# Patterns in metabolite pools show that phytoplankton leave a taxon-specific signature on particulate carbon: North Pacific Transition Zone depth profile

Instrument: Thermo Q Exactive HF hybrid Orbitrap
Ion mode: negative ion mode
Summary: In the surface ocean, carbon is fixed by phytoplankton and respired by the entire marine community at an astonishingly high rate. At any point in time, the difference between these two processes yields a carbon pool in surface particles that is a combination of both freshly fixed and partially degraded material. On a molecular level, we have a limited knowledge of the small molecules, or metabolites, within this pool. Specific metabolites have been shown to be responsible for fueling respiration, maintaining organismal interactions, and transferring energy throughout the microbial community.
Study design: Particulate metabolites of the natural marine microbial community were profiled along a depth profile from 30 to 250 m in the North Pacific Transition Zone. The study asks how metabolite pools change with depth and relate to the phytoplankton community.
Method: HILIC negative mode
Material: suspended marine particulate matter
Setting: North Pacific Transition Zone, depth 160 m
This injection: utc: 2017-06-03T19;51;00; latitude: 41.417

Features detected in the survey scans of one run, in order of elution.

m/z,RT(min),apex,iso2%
82.040,9.76,1.1e5,-
172.841,9.76,1.1e5,-
164.839,9.76,1.1e5,-
136.051,9.76,8.4e4,-
120.954,9.77,3.1e5,-
132.056,9.77,2.4e5,-
122.951,9.77,1.7e5,-
134.035,9.77,1.2e5,-
124.051,9.77,9.7e4,-
163.062,9.77,7.9e4,-
121.955,9.79,6.4e4,-
157.015,9.80,7.6e4,-
176.836,9.82,1.0e5,-
111.019,9.82,4.5e4,-
107.035,9.83,3.5e5,-
93.008,9.83,8.0e4,-
249.058,9.83,5.7e4,-
74.961,9.83,5.4e4,-
60.974,9.85,8.7e4,-
207.847,9.86,9.6e4,-
133.886,9.88,3.1e5,-
137.940,9.88,7.2e4,-
198.799,9.88,7.0e4,-
150.950,9.89,4.3e5,-
152.947,9.89,2.5e5,-
174.839,9.89,1.6e5,-
96.953,9.91,1.6e5,-
61.004,9.91,9.6e4,-
93.960,9.92,3.5e5,-
304.004,9.92,9.5e4,-
157.908,9.94,2.4e5,-
95.957,9.94,1.1e5,-
259.130,9.94,9.9e4,-
138.019,9.94,5.5e4,-
72.992,9.95,9.0e4,-
60.983,9.97,3.8e5,-
225.813,9.97,1.8e5,-
293.115,9.97,1.0e5,-
223.816,9.97,9.7e4,-
230.804,9.97,9.0e4,-
226.907,10.00,1.0e5,-
246.871,10.00,5.6e4,-
229.807,10.01,7.1e4,-
232.870,10.01,5.2e4,-
222.815,10.03,3.5e5,-
320.733,10.03,1.3e5,-
322.730,10.03,8.7e4,-
121.051,10.03,7.6e4,-
214.904,10.03,7.2e4,-
184.894,10.03,6.1e4,-
122.035,10.05,9.8e4,-
93.008,10.05,9.6e4,-
82.040,10.05,8.1e4,-
82.029,10.05,6.6e4,-
110.035,10.05,5.7e4,-
125.035,10.05,5.2e4,-
96.987,10.05,4.1e4,-
111.019,10.05,3.3e4,-
130.040,10.06,8.8e4,-
60.974,10.06,5.4e4,-
123.055,10.06,4.3e4,-
157.051,10.08,9.7e4,-
120.056,10.08,9.7e4,-
181.071,10.08,9.5e4,-
159.905,10.08,8.5e4,-
105.045,10.08,8.2e4,-
186.078,10.08,6.5e4,-
140.975,10.09,1.4e5,-
171.914,10.09,1.2e5,-
228.904,10.09,1.2e5,-
212.906,10.09,6.6e4,-
209.844,10.11,5.5e4,-
186.882,10.12,3.8e5,-
94.924,10.12,3.7e5,-
192.806,10.12,2.0e5,-
137.940,10.12,6.3e4,-
319.736,10.12,5.1e4,-
61.009,10.12,5.1e4,-
194.804,10.14,4.1e5,-
212.862,10.14,2.2e5,-
189.880,10.14,1.0e5,-
107.024,10.14,8.5e4,-
162.838,10.14,4.8e4,-
137.035,10.14,4.6e4,-
153.948,10.14,4.2e4,-
316.738,10.14,3.9e4,-
276.860,10.14,3.7e4,-
196.801,10.15,2.8e5,-
145.051,10.15,1.8e5,-
169.917,10.15,1.3e5,-
318.735,10.15,9.5e4,-
215.860,10.15,6.7e4,-
60.980,10.15,6.0e4,-
95.024,10.15,5.1e4,-
259.130,10.15,4.4e4,-
68.013,10.17,8.8e4,-
159.067,10.17,7.7e4,-
162.893,10.17,3.8e4,-
96.919,10.18,5.8e4,-
186.891,10.18,5.0e4,-
121.955,10.18,4.9e4,-
248.868,10.18,3.9e4,-
61.017,10.20,2.2e5,-
172.911,10.20,1.8e5,-
227.574,10.20,7.6e4,-
250.836,10.20,6.6e4,-
240.883,10.20,4.2e4,-
129.055,10.20,4.2e4,-
157.015,10.20,3.8e4,-
187.097,10.21,7.3e4,-
191.877,10.21,4.6e4,-
355.838,10.21,4.2e4,-
164.839,10.21,4.1e4,-
96.921,10.23,8.4e4,-
213.863,10.23,6.6e4,-
97.019,10.23,5.8e4,-
143.034,10.23,2.8e4,-
98.973,10.26,3.4e5,-
80.974,10.26,2.9e5,-
190.877,10.26,2.1e5,-
168.884,10.26,3.9e4,-
130.956,10.26,3.8e4,-
170.996,10.27,8.9e4,-
128.932,10.27,5.4e4,-
169.098,10.27,3.4e4,-
123.948,10.29,1.1e5,-
306.001,10.29,8.5e4,-
155.001,10.29,3.3e4,-
100.970,10.30,1.2e5,-
244.873,10.30,5.0e4,-
61.010,10.30,4.6e4,-
218.052,10.30,4.4e4,-
147.067,10.30,3.4e4,-
94.924,10.32,4.1e5,-
155.910,10.32,3.5e5,-
60.967,10.32,1.7e5,-
142.917,10.32,7.9e4,-
122.035,10.32,7.6e4,-
107.024,10.32,5.5e4,-
68.013,10.32,5.5e4,-
103.998,10.32,5.3e4,-
119.925,10.32,2.6e4,-
219.046,10.34,1.7e5,-
116.917,10.34,1.3e5,-
341.978,10.34,9.3e4,-
65.997,10.34,6.7e4,-
343.975,10.34,5.6e4,-
218.853,10.35,3.3e4,-
170.881,10.35,2.9e4,-
214.859,10.37,2.2e5,-
146.866,10.37,2.0e5,-
115.920,10.37,1.2e5,-
96.986,10.37,4.6e4,-
114.019,10.37,4.3e4,-
230.902,10.37,3.5e4,-
204.849,10.40,2.5e5,-
82.971,10.40,1.5e5,-
339.981,10.40,7.7e4,-
96.953,10.40,6.1e4,-
169.098,10.40,4.4e4,-
162.842,10.40,4.2e4,-
60.948,10.41,5.4e4,-
192.874,10.43,6.5e4,-
188.879,10.44,4.0e5,-
60.983,10.44,1.5e5,-
125.035,10.44,4.1e4,-
61.036,10.44,4.0e4,-
172.028,10.44,3.5e4,-
94.994,10.44,3.4e4,-
96.723,10.44,3.1e4,-
100.003,10.44,2.6e4,-
126.903,10.46,3.2e5,-
145.051,10.46,1.6e5,-
216.856,10.46,1.3e5,-
136.051,10.46,7.4e4,-
186.078,10.46,4.5e4,-
162.893,10.46,3.5e4,-
94.924,10.47,3.8e5,-
131.035,10.47,1.1e5,-
187.883,10.47,1.0e5,-
68.013,10.47,5.0e4,-
163.062,10.47,4.7e4,-
175.062,10.47,4.1e4,-
198.078,10.47,2.6e4,-
208.843,10.49,2.4e5,-
237.125,10.50,4.4e4,-
61.027,10.50,4.0e4,-
60.948,10.50,3.6e4,-
61.017,10.52,6.0e4,-
205.849,10.53,8.3e4,-
343.975,10.53,3.0e4,-
99.008,10.53,2.7e4,-
130.916,10.55,3.3e4,-
97.975,10.55,2.6e4,-
206.846,10.56,3.2e5,-
227.574,10.56,5.0e4,-
230.873,10.56,3.1e4,-
135.894,10.56,3.0e4,-
108.901,10.56,2.9e4,-
80.974,10.58,2.6e5,-
